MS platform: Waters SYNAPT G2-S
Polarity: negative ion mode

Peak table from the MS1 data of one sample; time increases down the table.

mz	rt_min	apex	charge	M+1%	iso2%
271.874	5.44	3.8e2	-	-	-
310.932	5.44	3.6e2	-	-	-
163.942	5.44	2.8e2	-	-	-
375.876	5.44	2.2e2	-	-	-
319.117	5.44	2.2e2	-	-	-
217.017	5.50	1.8e3	-	-	-
375.166	5.50	1.7e3	-	-	-
235.926	5.50	1.3e3	-	-	-
344.020	5.50	8.5e2	-	-	-
283.050	5.50	7.0e2	-	-	-
167.918	5.50	3.6e2	-	-	-
255.123	5.50	2.3e2	-	-	-
164.927	5.50	2.2e2	-	-	-
150.916	5.50	2.2e2	-	-	-
495.222	5.58	1.8e3	-	-	-
373.186	5.58	5.7e2	-	-	-
134.062	5.58	5.4e2	-	-	-
159.045	5.64	1.6e3	-	-	-
383.134	5.64	1.1e3	-	-	-
299.104	5.64	6.7e2	-	-	-
341.113	5.64	5.9e2	-	-	-
487.121	5.64	5.3e2	-	-	-
505.132	5.64	4.2e2	-	-	-
289.106	5.64	3.8e2	-	-	-
433.112	5.64	2.2e2	-	-	-
207.066	5.72	1.6e3	-	-	-
399.163	5.72	1.0e3	-	-	-
163.077	5.72	8.9e2	-	-	-
293.150	5.72	8.5e2	-	-	-
156.111	5.72	3.9e2	-	-	-
285.134	5.78	1.6e3	-	-	-
149.061	5.78	1.4e3	-	-	-
476.221	5.78	5.0e2	-	-	-
384.935	5.78	4.8e2	-	-	-
421.150	5.78	4.7e2	-	-	-
307.117	5.78	4.1e2	-	-	-
423.126	5.83	1.6e3	-	-	-
453.137	5.83	1.2e3	-	-	-
295.118	5.83	1.1e3	-	-	-
251.130	5.83	4.4e2	-	-	-
471.122	5.83	3.3e2	-	-	-
494.168	5.91	6.7e2	-	-	-
391.159	5.91	6.4e2	-	-	-
325.037	5.91	4.9e2	-	-	-
363.203	6.05	2.0e3	-	-	-
449.143	6.05	2.0e3	-	-	-
357.191	6.05	1.9e3	-	-	-
375.202	6.05	1.9e3	-	-	-
281.102	6.05	1.5e3	-	-	-
413.143	6.05	1.4e3	-	-	-
443.154	6.05	1.1e3	-	-	-
435.186	6.05	8.2e2	-	-	-
317.196	6.05	8.0e2	-	-	-
403.234	6.05	5.3e2	-	-	-
435.128	6.11	1.8e3	-	-	-
447.127	6.11	1.5e3	-	-	-
284.150	6.11	8.5e2	-	-	-
323.148	6.11	4.7e2	-	-	-
409.185	6.19	1.8e3	-	-	-
245.080	6.19	1.6e3	-	-	-
457.169	6.19	1.3e3	-	-	-
538.235	6.19	1.2e3	-	-	-
447.185	6.19	1.1e3	-	-	-
343.176	6.19	9.6e2	-	-	-
477.137	6.19	9.3e2	-	-	-
241.144	6.19	9.0e2	-	-	-
247.074	6.25	1.7e3	-	-	-
355.175	6.25	1.3e3	-	-	-
359.207	6.25	1.2e3	-	-	-
367.173	6.25	6.9e2	-	-	-
481.132	6.25	5.7e2	-	-	-
405.175	6.31	1.9e3	-	-	-
465.139	6.31	1.6e3	-	-	-
513.268	6.31	9.5e2	-	-	-
487.216	6.31	9.4e2	-	-	-
103.003	6.31	8.8e2	-	-	-
485.200	6.31	6.0e2	-	-	-
155.108	6.39	1.9e3	-	-	-
165.092	6.39	1.8e3	-	-	-
285.171	6.39	1.7e3	-	-	-
501.232	6.39	1.4e3	-	-	-
401.180	6.39	1.3e3	-	-	-
409.111	6.39	1.2e3	-	-	-
237.149	6.39	9.7e2	-	-	-
505.167	6.39	6.8e2	-	-	-
287.186	6.45	1.8e3	-	-	-
545.259	6.45	1.5e3	-	-	-
528.252	6.45	1.0e3	-	-	-
323.148	6.45	1.0e3	-	-	-
399.201	6.45	8.9e2	-	-	-
403.232	6.45	7.4e2	-	-	-
259.154	6.54	1.8e3	-	-	-
583.274	6.54	1.6e3	-	-	-
325.201	6.54	1.6e3	-	-	-
473.201	6.54	1.6e3	-	-	-
531.277	6.54	1.6e3	-	-	-
641.353	6.54	1.5e3	-	-	-
471.223	6.54	1.4e3	-	-	-
579.278	6.54	1.2e3	-	-	-
267.160	6.54	9.5e2	-	-	-
423.164	6.54	9.5e2	-	-	-
414.184	6.59	1.8e3	-	-	-
517.266	6.59	1.8e3	-	-	-
397.147	6.59	1.7e3	-	-	-
319.155	6.59	1.7e3	-	-	-
385.222	6.59	1.2e3	-	-	-
239.165	6.59	7.6e2	-	-	-
279.159	6.59	6.9e2	-	-	-
181.123	6.68	1.8e3	-	-	-
411.237	6.68	1.7e3	-	-	-
325.165	6.68	1.7e3	-	-	-
231.051	6.68	1.4e3	-	-	-
337.164	6.68	1.3e3	-	-	-
469.204	6.68	1.2e3	-	-	-
437.214	6.68	5.7e2	-	-	-
397.167	6.74	1.8e3	-	-	-
301.201	6.74	1.7e3	-	-	-
283.190	6.74	1.6e3	-	-	-
461.183	6.74	1.5e3	-	-	-
391.231	6.74	1.2e3	-	-	-
499.254	6.74	9.4e2	-	-	-
321.134	6.74	8.5e2	-	-	-
311.168	6.79	1.9e3	-	-	-
311.185	6.79	1.6e3	-	-	-
405.212	6.79	1.5e3	-	-	-
309.171	6.79	8.6e2	-	-	-
455.227	6.88	1.7e3	-	-	-
489.195	6.88	1.5e3	-	-	-
351.162	6.88	1.5e3	-	-	-
321.169	6.88	1.2e3	-	-	-
485.274	6.88	1.1e3	-	-	-
415.233	6.88	9.6e2	-	-	-
543.279	6.88	8.1e2	-	-	-
519.279	6.88	6.1e2	-	-	-
401.216	6.94	1.5e3	-	-	-
395.242	6.94	1.3e3	-	-	-
280.621	6.94	1.1e3	-	-	-
323.185	6.94	1.0e3	-	-	-
439.232	6.94	5.1e2	-	-	-
225.063	7.02	1.3e3	-	-	-
429.246	7.02	9.2e2	-	-	-
370.229	7.02	7.8e2	-	-	-
427.231	7.02	6.5e2	-	-	-
449.129	7.02	5.0e2	-	-	-
371.243	7.08	1.4e3	-	-	-
183.139	7.08	1.2e3	-	-	-
501.268	7.08	1.0e3	-	-	-
225.069	7.08	1.0e3	-	-	-
457.243	7.08	9.9e2	-	-	-
379.248	7.08	7.6e2	-	-	-
503.283	7.08	6.3e2	-	-	-
487.288	7.08	4.7e2	-	-	-
343.174	7.16	1.6e3	-	-	-
353.197	7.16	1.6e3	-	-	-
319.225	7.16	9.0e2	-	-	-
563.242	7.16	8.9e2	-	-	-
379.193	7.16	8.5e2	-	-	-
417.246	7.16	7.7e2	-	-	-
331.191	7.16	7.5e2	-	-	-
355.211	7.16	7.2e2	-	-	-
309.207	7.16	5.7e2	-	-	-
246.576	7.16	4.9e2	-	-	-
453.246	7.16	4.7e2	-	-	-
523.251	7.16	4.7e2	-	-	-
323.148	7.22	1.6e3	-	-	-
365.196	7.22	1.1e3	-	-	-
419.261	7.22	8.0e2	-	-	-
339.217	7.22	7.7e2	-	-	-
479.263	7.22	7.7e2	-	-	-
503.319	7.22	6.6e2	-	-	-
357.191	7.22	6.2e2	-	-	-
393.190	7.28	1.7e3	-	-	-
243.159	7.28	1.3e3	-	-	-
439.157	7.28	1.3e3	-	-	-
277.143	7.28	8.5e2	-	-	-
393.226	7.28	8.1e2	-	-	-
357.226	7.28	7.9e2	-	-	-
279.158	7.28	7.4e2	-	-	-
239.085	7.28	6.6e2	-	-	-
541.298	7.28	5.5e2	-	-	-
235.926	7.28	5.1e2	-	-	-
481.280	7.28	4.8e2	-	-	-
433.242	7.36	1.1e3	-	-	-
313.201	7.36	9.9e2	-	-	-
315.198	7.36	6.2e2	-	-	-
101.941	7.36	6.0e2	-	-	-
391.210	7.36	5.1e2	-	-	-
471.112	7.36	4.6e2	-	-	-
439.268	7.36	4.3e2	-	-	-
457.278	7.36	4.0e2	-	-	-
379.212	7.36	3.4e2	-	-	-
291.159	7.41	1.9e3	-	-	-
467.226	7.41	1.6e3	-	-	-
345.190	7.41	9.7e2	-	-	-
197.154	7.41	8.4e2	-	-	-
267.160	7.41	7.3e2	-	-	-
239.903	7.41	5.8e2	-	-	-
461.273	7.41	4.9e2	-	-	-
341.231	7.41	4.9e2	-	-	-
411.237	7.41	4.4e2	-	-	-
195.912	7.41	3.4e2	-	-	-
225.060	7.49	1.2e3	-	-	-
459.258	7.49	9.3e2	-	-	-
609.363	7.49	6.3e2	-	-	-
359.207	7.49	4.9e2	-	-	-
237.149	7.49	4.9e2	-	-	-
413.254	7.49	4.4e2	-	-	-
377.227	7.49	3.6e2	-	-	-
248.079	7.49	2.9e2	-	-	-
463.193	7.55	1.2e3	-	-	-
377.233	7.55	1.1e3	-	-	-
373.165	7.55	8.8e2	-	-	-
623.342	7.55	6.7e2	-	-	-
399.273	7.55	5.0e2	-	-	-
209.154	7.63	1.9e3	-	-	-
381.227	7.63	1.4e3	-	-	-
425.253	7.63	9.4e2	-	-	-
513.305	7.63	8.9e2	-	-	-
441.285	7.63	5.1e2	-	-	-
409.257	7.63	2.7e2	-	-	-
487.259	7.63	2.3e2	-	-	-
257.175	7.69	1.5e3	-	-	-
469.279	7.69	9.9e2	-	-	-
371.206	7.69	8.4e2	-	-	-
212.002	7.69	5.0e2	-	-	-
319.192	7.69	4.0e2	-	-	-
591.350	7.75	1.6e3	-	-	-
397.258	7.75	8.4e2	-	-	-
475.261	7.75	3.2e2	-	-	-
494.321	7.75	2.2e2	-	-	-
343.212	7.83	1.1e3	-	-	-
289.120	7.83	8.0e2	-	-	-
561.228	7.83	6.8e2	-	-	-
495.331	7.83	6.3e2	-	-	-
279.614	7.83	5.2e2	-	-	-
419.242	7.83	4.6e2	-	-	-
549.306	7.83	3.7e2	-	-	-
240.910	7.83	3.6e2	-	-	-
467.301	7.83	3.6e2	-	-	-
289.614	7.83	3.5e2	-	-	-
497.345	7.83	3.3e2	-	-	-
493.316	7.83	3.2e2	-	-	-
447.271	7.83	2.7e2	-	-	-
393.170	7.89	1.7e3	1	31	-
469.314	7.89	3.9e2	-	-	-
424.276	7.89	2.3e2	-	-	-
196.922	7.89	1.6e2	-	-	-
241.181	7.97	9.7e2	-	-	-
192.929	7.97	5.4e2	-	-	-
281.122	7.97	2.1e2	-	-	-
441.251	8.02	7.6e2	-	-	-
313.238	8.02	5.3e2	-	-	-
225.062	8.02	3.6e2	-	-	-
491.298	8.02	3.0e2	-	-	-
328.181	8.02	3.0e2	-	-	-
425.289	8.10	1.2e3	1	27	-
411.236	8.10	4.8e2	-	-	-
160.935	8.10	1.8e2	-	-	-
485.277	8.16	9.7e2	-	-	-
194.924	8.16	2.4e2	-	-	-
191.019	8.16	1.7e2	-	-	-
315.253	8.22	1.9e3	-	-	-
187.942	8.22	3.5e2	-	-	-
231.931	8.22	3.2e2	-	-	-
154.946	8.30	2.8e2	-	-	-
375.237	8.30	2.5e2	-	-	-
529.304	8.35	6.8e2	-	-	-
174.864	8.35	3.2e2	-	-	-
295.136	8.35	3.0e2	-	-	-
271.228	8.43	7.3e2	-	-	-
260.916	8.43	3.0e2	-	-	-
250.840	8.43	2.4e2	-	-	-
395.247	8.49	3.2e2	-	-	-
340.856	8.49	1.4e2	-	-	-
573.179	8.57	1.5e3	-	-	-
266.151	8.57	5.7e2	-	-	-
251.131	8.57	5.2e2	-	-	-
146.939	8.57	5.0e2	-	-	-
245.066	8.57	3.0e2	-	-	-
333.133	8.57	1.7e2	-	-	-
317.211	8.63	7.9e2	-	-	-
269.211	8.63	4.7e2	-	-	-
473.282	8.68	9.0e2	1	33	-
285.243	8.68	5.9e2	-	-	-
176.895	8.68	2.7e2	-	-	-
349.207	8.68	2.7e2	-	-	-
291.160	8.68	1.7e2	-	-	-
796.696	8.68	1.3e2	-	-	-
315.253	8.76	1.8e3	-	-	-
309.174	8.76	6.2e2	-	-	-
367.215	8.76	2.4e2	-	-	-
330.898	8.76	2.3e2	-	-	-
354.828	8.76	1.4e2	-	-	-
283.137	8.90	2.6e2	-	-	-
102.949	8.96	5.6e2	-	-	-
295.227	8.96	3.9e2	-	-	-
166.910	8.96	2.6e2	-	-	-
338.857	8.96	1.9e2	-	-	-
412.858	8.96	1.7e2	-	-	-
328.903	9.09	5.4e2	-	-	-
321.209	9.09	4.5e2	-	-	-
396.891	9.15	5.8e2	-	-	-
196.904	9.15	1.7e2	-	-	-
150.915	9.23	5.4e2	-	-	-
398.885	9.23	2.2e2	-	-	-
297.243	9.29	1.9e3	1	17	-
365.232	9.29	4.7e2	-	-	-
318.874	9.29	2.6e2	-	-	-
294.830	9.37	6.3e2	-	-	-
462.876	9.37	2.5e2	-	-	-
394.890	9.43	7.7e2	-	-	-
190.928	9.43	7.3e2	-	-	-
258.916	9.43	6.6e2	-	-	-
224.079	9.43	5.0e2	-	-	-
183.013	9.43	4.8e2	-	-	-
408.190	9.43	3.1e2	-	-	-
464.879	9.43	2.9e2	-	-	-
172.991	9.43	2.8e2	-	-	-
794.694	9.43	2.5e2	-	-	-
316.873	9.43	2.4e2	-	-	-
421.227	9.43	2.3e2	-	-	-
172.958	9.43	2.3e2	-	-	-
102.957	9.51	1.7e3	-	-	-
216.854	9.51	1.2e3	-	-	-
410.860	9.51	9.0e2	-	-	-
358.845	9.51	8.2e2	-	-	-
562.807	9.51	5.6e2	-	-	-
479.115	9.51	5.3e2	-	-	-
834.757	9.51	5.0e2	-	-	-
177.903	9.51	4.8e2	-	-	-
197.068	9.51	4.7e2	-	-	-
656.883	9.51	4.3e2	-	-	-
546.835	9.51	4.2e2	-	-	-
217.854	9.51	4.1e2	-	-	-
165.042	9.51	4.1e2	-	-	-
179.055	9.51	3.3e2	-	-	-
300.811	9.51	3.3e2	-	-	-
180.899	9.51	3.1e2	-	-	-
724.871	9.51	3.1e2	-	-	-
385.937	9.51	2.8e2	-	-	-
343.874	9.51	2.7e2	-	-	-
491.358	9.51	2.7e2	-	-	-
756.728	9.51	2.4e2	-	-	-
543.159	9.51	2.2e2	-	-	-
442.805	9.51	2.1e2	-	-	-
804.744	9.51	2.0e2	-	-	-
274.885	9.56	1.8e3	-	-	-
118.927	9.56	9.8e2	-	-	-
377.272	9.56	8.2e2	1	30	-
256.846	9.56	7.5e2	-	-	-
326.903	9.56	6.9e2	-	-	-
195.905	9.56	5.0e2	-	-	-
680.799	9.56	4.2e2	-	-	-
184.916	9.56	3.9e2	-	-	-
798.722	9.56	3.9e2	-	-	-
678.803	9.56	3.5e2	-	-	-
846.713	9.56	3.0e2	-	-	-
824.722	9.56	3.0e2	-	-	-
195.051	9.56	2.8e2	-	-	-
453.924	9.56	2.7e2	-	-	-
338.760	9.56	2.6e2	-	-	-
196.871	9.56	2.5e2	-	-	-
128.036	9.56	1.8e2	-	-	-
407.186	9.62	1.2e3	-	-	-
114.934	9.62	9.3e2	-	-	-
199.851	9.62	5.0e2	-	-	-
614.823	9.62	3.8e2	-	-	-
682.809	9.62	3.7e2	-	-	-
374.820	9.62	3.4e2	-	-	-
244.976	9.62	3.1e2	-	-	-
746.699	9.62	2.9e2	-	-	-
818.783	9.62	2.9e2	-	-	-
688.753	9.62	2.6e2	-	-	-
296.793	9.62	2.3e2	-	-	-
128.961	9.62	2.1e2	-	-	-
840.741	9.62	2.1e2	-	-	-
632.795	9.62	1.9e2	-	-	-
788.698	9.62	1.9e2	-	-	-
732.814	9.62	1.9e2	-	-	-
342.872	9.70	1.3e3	-	-	-
432.193	9.70	8.9e2	-	-	-
290.858	9.70	6.6e2	-	-	-
478.848	9.70	6.3e2	-	-	-
332.844	9.70	5.1e2	-	-	-
714.753	9.70	5.0e2	-	-	-
510.879	9.70	4.9e2	-	-	-
766.766	9.70	4.8e2	-	-	-
630.795	9.70	4.7e2	-	-	-
772.711	9.70	4.5e2	-	-	-
272.883	9.70	4.0e2	-	-	-
584.812	9.70	3.5e2	-	-	-
664.825	9.70	3.5e2	-	-	-
500.835	9.70	3.2e2	-	-	-
444.890	9.70	3.2e2	-	-	-
275.884	9.70	3.0e2	-	-	-
758.816	9.70	2.8e2	-	-	-
790.685	9.70	2.5e2	-	-	-
696.780	9.70	1.9e2	-	-	-
307.194	9.76	1.7e3	-	-	-
442.892	9.76	7.2e2	-	-	-
